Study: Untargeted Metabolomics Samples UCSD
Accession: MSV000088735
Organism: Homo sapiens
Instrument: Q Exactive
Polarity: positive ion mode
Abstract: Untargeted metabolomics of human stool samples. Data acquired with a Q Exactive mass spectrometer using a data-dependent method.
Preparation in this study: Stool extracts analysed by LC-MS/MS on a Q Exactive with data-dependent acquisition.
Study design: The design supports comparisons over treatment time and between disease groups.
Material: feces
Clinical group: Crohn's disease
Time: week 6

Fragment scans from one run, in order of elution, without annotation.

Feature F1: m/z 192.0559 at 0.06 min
87.044 <2.4>
87.092 <5.5>
105.963 <2.9>
107.960 <10.0>
123.965 <3.2>
128.019 <2.7>
149.014 <12.4>
151.029 <100.0>
151.950 <3.4>
152.033 <4.7>
153.027 <14.6>
167.024 <9.1>
169.040 <55.2>
170.043 <2.1>
171.038 <8.7>
177.020 <2.2>
179.035 <9.8>
192.056 <3.7>

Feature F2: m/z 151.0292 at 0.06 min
68.982 <9.8>
70.065 <2.0>
73.029 <2.3>
82.014 <23.0>
83.015 <2.9>
86.993 <13.3>
87.092 <4.5>
89.060 <12.8>
100.024 <47.0>
101.025 <6.2>
105.003 <14.8>
106.004 <2.2>
107.960 <11.3>
110.009 <29.2>
111.009 <3.5>
118.035 <5.9>
123.965 <3.9>
128.019 <100.0>
129.020 <11.9>
130.017 <4.4>
146.030 <8.2>
149.014 <11.1>
151.029 <9.1>

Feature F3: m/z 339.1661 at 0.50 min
70.065 <100.0>
72.081 <24.4>
84.045 <14.1>
84.081 <26.8>
86.096 <33.4>
102.055 <9.4>
110.071 <41.7>
113.071 <59.3>
115.087 <39.6>
116.071 <55.7>
120.081 <19.0>
129.102 <52.1>
136.076 <86.6>
141.066 <26.1>
155.082 <13.5>
156.077 <9.2>
165.055 <26.4>
166.086 <13.1>
182.081 <47.0>
209.104 <21.1>
210.050 <11.7>
240.095 <45.1>
259.107 <22.4>
276.134 <19.7>
305.113 <40.6>
322.139 <72.8>
323.143 <16.7>
339.164 <62.5>

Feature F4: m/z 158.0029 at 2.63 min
55.935 <32.7>
56.943 <2.8>
70.958 <4.2>
72.081 <2.7>
72.937 <14.5>
73.945 <3.1>
78.997 <24.0>
86.096 <11.3>
88.968 <9.5>
89.940 <3.9>
90.948 <11.4>
90.977 <7.0>
97.008 <33.2>
106.992 <100.0>
107.950 <9.0>
111.969 <5.1>
112.076 <2.6>
112.112 <3.6>
113.964 <44.0>
125.003 <85.3>
125.961 <4.9>
128.951 <58.1>
131.974 <11.3>
135.946 <25.6>
141.959 <5.5>
146.962 <12.5>
153.956 <4.7>
158.003 <3.6>

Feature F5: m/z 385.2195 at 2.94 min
86.097 <7.0>
87.044 <5.9>
91.890 <8.3>
91.893 <8.1>
97.065 <5.4>
120.081 <11.4>
147.024 <5.5>
213.256 <5.8>
257.249 <5.8>
302.250 <5.9>
310.842 <6.2>
347.336 <5.9>
385.220 <100.0>

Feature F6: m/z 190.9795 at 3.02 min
57.070 <2.7>
59.050 <23.4>
69.070 <4.2>
82.014 <4.4>
86.993 <2.2>
100.024 <6.3>
101.060 <2.1>
103.956 <2.1>
105.963 <100.0>
107.960 <15.5>
110.009 <18.9>
121.966 <9.0>
123.965 <7.8>
128.019 <78.5>
133.065 <3.3>
146.030 <9.1>
146.980 <2.3>
149.953 <31.8>
151.035 <2.7>
151.829 <2.1>
151.950 <8.2>
163.102 <2.1>
167.964 <10.1>
169.961 <2.7>

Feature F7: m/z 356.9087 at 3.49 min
57.936 <3.3>
60.001 <3.0>
77.104 <3.6>
80.948 <5.0>
85.028 <5.2>
90.977 <100.0>
137.144 <4.3>
220.934 <66.5>
288.921 <28.8>
320.980 <4.5>
330.959 <4.2>

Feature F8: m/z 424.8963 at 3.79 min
56.074 <3.4>
90.977 <100.0>
95.076 <3.6>
105.851 <5.0>
109.083 <4.6>
121.031 <4.4>
152.825 <4.2>
156.826 <4.6>
162.113 <3.9>
220.935 <47.4>
255.305 <4.3>
280.254 <5.1>
288.921 <26.3>
382.056 <5.3>

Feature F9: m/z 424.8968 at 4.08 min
67.013 <3.7>
84.005 <5.1>
90.977 <100.0>
101.060 <8.1>
106.964 <5.1>
184.790 <4.5>
220.935 <53.4>
234.856 <4.6>
288.197 <4.8>
288.921 <27.8>
343.117 <4.7>

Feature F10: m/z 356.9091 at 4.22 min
50.917 <2.4>
55.927 <2.8>
60.016 <2.6>
64.978 <3.2>
66.957 <2.6>
90.977 <100.0>
157.999 <2.7>
193.878 <3.6>
220.935 <60.6>
221.938 <4.9>
226.085 <3.3>
238.004 <3.0>
266.912 <3.5>
288.922 <27.6>

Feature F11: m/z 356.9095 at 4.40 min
90.977 <100.0>
214.877 <3.5>
220.934 <52.1>
257.939 <3.7>
288.921 <20.9>
314.029 <3.1>

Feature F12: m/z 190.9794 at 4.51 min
57.070 <2.1>
59.050 <9.3>
82.014 <3.1>
91.892 <7.0>
100.024 <5.9>
103.956 <2.0>
105.963 <100.0>
106.966 <2.6>
107.960 <21.2>
110.009 <21.9>
121.966 <4.4>
123.965 <2.4>
128.019 <89.5>
133.065 <2.1>
146.030 <6.5>
149.953 <39.4>
151.030 <3.2>
151.036 <5.7>
151.950 <7.9>
166.981 <4.6>
167.963 <10.7>
169.960 <2.1>

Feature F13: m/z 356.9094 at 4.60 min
50.050 <2.4>
63.892 <2.7>
76.986 <2.7>
78.875 <3.2>
89.060 <3.3>
90.977 <100.0>
105.076 <3.7>
114.977 <3.2>
188.968 <3.3>
220.935 <58.6>
248.118 <3.2>
288.922 <21.5>

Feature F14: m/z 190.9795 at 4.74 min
59.050 <7.1>
68.982 <2.4>
82.014 <3.6>
100.024 <7.7>
105.963 <100.0>
107.960 <15.6>
110.009 <26.0>
121.966 <2.5>
128.019 <81.1>
133.065 <2.6>
146.030 <7.1>
149.953 <32.4>
151.029 <4.3>
151.036 <4.3>
151.950 <7.8>
166.981 <3.8>
167.964 <11.3>
169.040 <2.9>

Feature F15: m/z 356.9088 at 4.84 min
90.900 <3.0>
90.977 <100.0>
96.946 <3.5>
109.846 <4.1>
176.854 <3.5>
196.977 <3.5>
219.149 <3.6>
220.935 <50.7>
274.337 <3.4>
288.922 <22.4>
299.018 <3.7>
306.320 <3.5>
325.731 <3.5>
333.665 <3.2>

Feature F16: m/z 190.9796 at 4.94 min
59.050 <7.6>
68.982 <2.0>
82.014 <3.1>
86.993 <3.1>
100.024 <6.6>
105.003 <2.5>
105.963 <100.0>
106.966 <3.7>
107.960 <18.0>
110.009 <28.5>
119.049 <2.1>
121.966 <2.2>
123.965 <2.4>
128.019 <84.9>
133.065 <2.0>
146.030 <7.0>
149.953 <29.0>
151.029 <6.5>
151.035 <2.3>
151.950 <8.6>
166.982 <4.8>
167.963 <10.1>
169.040 <4.3>
169.960 <2.3>

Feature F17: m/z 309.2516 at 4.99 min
51.937 <2.8>
60.964 <2.9>
81.023 <2.8>
81.070 <4.8>
81.977 <3.2>
90.977 <25.0>
102.070 <3.5>
177.936 <3.3>
178.820 <3.6>
178.830 <3.7>
196.206 <8.7>
257.742 <3.5>
287.326 <4.0>
309.251 <100.0>

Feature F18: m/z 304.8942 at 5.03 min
58.066 <4.2>
90.977 <100.0>
91.054 <12.5>
212.238 <4.8>
236.907 <4.9>

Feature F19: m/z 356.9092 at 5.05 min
80.948 <5.7>
82.946 <2.9>
90.977 <100.0>
91.890 <5.4>
91.892 <5.2>
91.980 <3.7>
98.891 <3.0>
109.101 <3.1>
158.931 <3.1>
176.066 <3.4>
220.935 <67.5>
253.014 <3.3>
288.922 <30.9>
319.803 <3.9>

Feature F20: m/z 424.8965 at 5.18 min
53.001 <3.2>
57.070 <3.2>
64.978 <6.5>
72.057 <3.3>
75.026 <3.4>
77.038 <3.2>
80.948 <6.2>
89.060 <5.3>
90.977 <100.0>
177.113 <4.7>
189.815 <3.6>
195.123 <5.1>
220.934 <53.1>
274.968 <3.6>
276.760 <3.7>
288.922 <36.1>
291.032 <3.7>
342.265 <4.2>

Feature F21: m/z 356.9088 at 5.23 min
89.094 <2.9>
90.977 <100.0>
99.964 <3.0>
107.086 <3.3>
158.964 <3.4>
220.935 <62.1>
243.054 <3.4>
288.922 <27.0>

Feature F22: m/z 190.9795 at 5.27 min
59.050 <9.8>
68.982 <2.3>
82.014 <4.5>
86.993 <3.2>
100.024 <7.5>
105.963 <100.0>
107.960 <20.4>
110.009 <22.8>
119.050 <2.8>
123.965 <2.9>
123.973 <2.4>
124.960 <2.3>
128.019 <85.8>
133.065 <3.8>
146.030 <10.0>
149.953 <32.7>
151.029 <11.1>
151.035 <5.3>
151.950 <8.3>
166.982 <6.8>
167.963 <12.3>
169.040 <5.9>
169.961 <2.7>

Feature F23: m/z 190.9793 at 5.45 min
58.066 <2.3>
59.050 <6.5>
68.982 <3.2>
82.014 <6.5>
86.993 <3.3>
100.025 <6.7>
105.004 <2.1>
105.963 <83.6>
107.960 <15.4>
110.009 <19.5>
119.049 <2.8>
128.019 <100.0>
133.065 <3.3>
146.030 <7.7>
149.953 <29.8>
151.029 <7.7>
151.036 <5.2>
151.950 <5.3>
166.982 <4.9>
167.963 <10.6>
169.040 <4.6>

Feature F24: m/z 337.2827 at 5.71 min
56.003 <3.5>
57.070 <5.6>
64.978 <3.4>
80.948 <5.2>
82.945 <6.1>
89.060 <6.6>
90.977 <11.0>
91.890 <4.2>
96.934 <4.0>
134.028 <4.4>
135.003 <6.5>
151.097 <7.2>
168.140 <4.6>
196.874 <4.1>
202.893 <4.1>
203.912 <3.4>
215.876 <3.9>
337.283 <100.0>

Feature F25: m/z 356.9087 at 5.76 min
59.082 <3.1>
61.891 <2.5>
62.971 <3.0>
63.073 <2.8>
69.915 <3.3>
80.948 <4.4>
90.977 <100.0>
91.980 <4.6>
116.053 <4.6>
175.793 <3.0>
220.935 <52.1>
226.120 <3.3>
288.922 <22.0>
297.311 <3.8>
318.251 <3.3>

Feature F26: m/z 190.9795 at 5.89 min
58.066 <2.3>
59.050 <9.2>
68.982 <2.0>
82.014 <3.6>
86.993 <2.4>
100.024 <9.3>
105.963 <71.3>
107.960 <15.3>
110.009 <28.3>
119.049 <5.0>
120.949 <3.6>
123.964 <2.2>
128.019 <100.0>
133.065 <5.3>
146.030 <6.4>
149.023 <2.5>
149.953 <24.0>
151.029 <8.0>
151.035 <7.7>
151.950 <8.7>
167.963 <7.7>
169.040 <5.8>
169.960 <2.2>

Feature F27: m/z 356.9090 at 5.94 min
79.973 <3.2>
82.945 <4.0>
90.977 <100.0>
91.891 <9.2>
101.112 <3.5>
108.113 <3.5>
193.885 <3.8>
197.033 <3.3>
211.998 <3.3>
220.934 <49.3>
235.241 <4.1>
240.904 <3.7>
288.922 <16.8>

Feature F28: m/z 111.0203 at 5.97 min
58.066 <2.7>
70.065 <3.4>
72.937 <5.1>
77.999 <22.9>
78.999 <2.3>
87.004 <100.0>
88.004 <66.6>
89.002 <27.5>
90.948 <2.5>
96.009 <7.3>
97.010 <21.6>
98.007 <9.8>

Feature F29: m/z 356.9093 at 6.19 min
64.892 <4.1>
82.957 <3.8>
83.086 <3.9>
88.894 <3.7>
90.977 <100.0>
95.915 <3.7>
220.934 <49.7>
288.922 <14.8>
303.706 <4.8>
309.900 <4.8>

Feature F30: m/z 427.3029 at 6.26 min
80.948 <2.9>
90.977 <12.4>
91.891 <6.6>
133.086 <3.4>
248.909 <2.9>
271.155 <3.1>
286.890 <2.9>
288.357 <3.7>
293.185 <2.9>
404.748 <3.0>
427.303 <100.0>
